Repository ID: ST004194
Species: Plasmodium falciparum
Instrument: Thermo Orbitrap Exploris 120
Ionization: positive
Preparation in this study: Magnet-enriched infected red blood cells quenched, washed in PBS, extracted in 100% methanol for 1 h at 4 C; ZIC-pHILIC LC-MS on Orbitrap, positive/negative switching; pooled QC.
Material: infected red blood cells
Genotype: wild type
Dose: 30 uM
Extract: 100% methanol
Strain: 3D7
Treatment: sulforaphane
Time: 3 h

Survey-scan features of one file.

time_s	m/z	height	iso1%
138	625.519	3.3e6	46
139	764.544	2.4e7	46
139	814.559	1.8e7	50
139	603.535	1.0e7	45
139	575.504	6.7e6	40
139	775.549	4.3e6	50
140	766.559	4.4e7	44
140	792.575	4.2e7	49
140	790.559	2.9e7	47
140	788.544	2.4e7	47
140	577.519	1.4e7	39
140	786.528	1.1e7	47
140	816.575	8.9e6	46
140	601.520	5.8e6	45
140	749.533	4.9e6	-
140	840.575	4.4e6	52
140	599.504	3.7e6	48
140	842.591	3.1e6	51
140	747.518	2.7e6	49
141	762.528	8.1e6	48
141	811.532	3.5e6	-
141	773.533	2.7e6	41
143	812.544	2.0e7	53
143	810.528	7.5e6	-
143	836.544	6.3e6	51
143	84.510	5.9e6	-
143	838.560	4.5e6	52
143	784.513	2.9e6	47
144	658.541	4.5e6	41
144	654.332	2.7e6	37
145	660.557	5.3e6	38
145	634.541	4.8e6	43
145	636.557	3.9e6	46
146	632.525	3.3e6	49
146	663.454	2.8e6	47
147	754.539	4.1e6	-
149	782.569	1.1e8	48
149	808.585	8.6e7	49
149	780.554	5.0e7	48
149	806.570	2.9e7	50
149	740.523	1.1e7	-
149	834.601	9.9e6	54
149	730.539	9.4e6	41
149	738.507	8.7e6	-
149	86.953	5.1e6	-
149	714.507	5.1e6	45
149	680.481	3.9e6	-
149	89.843	3.9e6	-
149	832.585	3.8e6	47
149	796.586	3.4e6	52
149	764.523	3.1e6	-
150	758.570	2.0e8	-
150	784.585	7.9e7	47
150	756.554	4.3e7	48
150	794.569	5.0e6	49
150	87.177	3.4e6	-
152	759.573	9.7e7	-
152	732.554	5.4e7	44
152	84.286	9.2e6	-
152	84.398	4.5e6	-
152	770.570	4.2e6	-
152	739.511	3.5e6	-
153	627.798	3.3e6	67
153	661.084	3.1e6	-
153	663.220	3.1e6	-
154	636.403	6.1e6	-
154	695.438	4.7e6	-
154	671.091	4.0e6	-
154	680.731	3.4e6	-
154	661.307	3.2e6	-
155	641.006	4.2e6	-
155	649.510	4.2e6	-
155	658.817	2.9e6	-
155	760.630	2.8e6	-
156	662.919	6.4e6	-
156	663.120	5.4e6	-
156	684.932	4.8e6	-
156	640.806	4.6e6	-
156	646.520	4.5e6	-
156	680.630	4.4e6	-
156	661.196	3.9e6	-
156	680.531	3.8e6	-
156	670.868	3.8e6	-
156	667.221	3.8e6	-
156	705.110	3.8e6	-
156	676.095	3.1e6	-
157	645.408	5.4e6	39
157	632.101	4.7e6	-
157	676.026	4.7e6	-
157	636.603	3.7e6	-
157	665.976	3.6e6	-
157	685.878	3.5e6	-
157	680.874	3.4e6	-
158	671.925	4.9e6	-
158	700.330	4.3e6	-
158	640.315	3.9e6	-
158	645.208	3.8e6	-
158	695.215	3.4e6	116
158	636.502	2.9e6	-
158	661.418	2.8e6	-
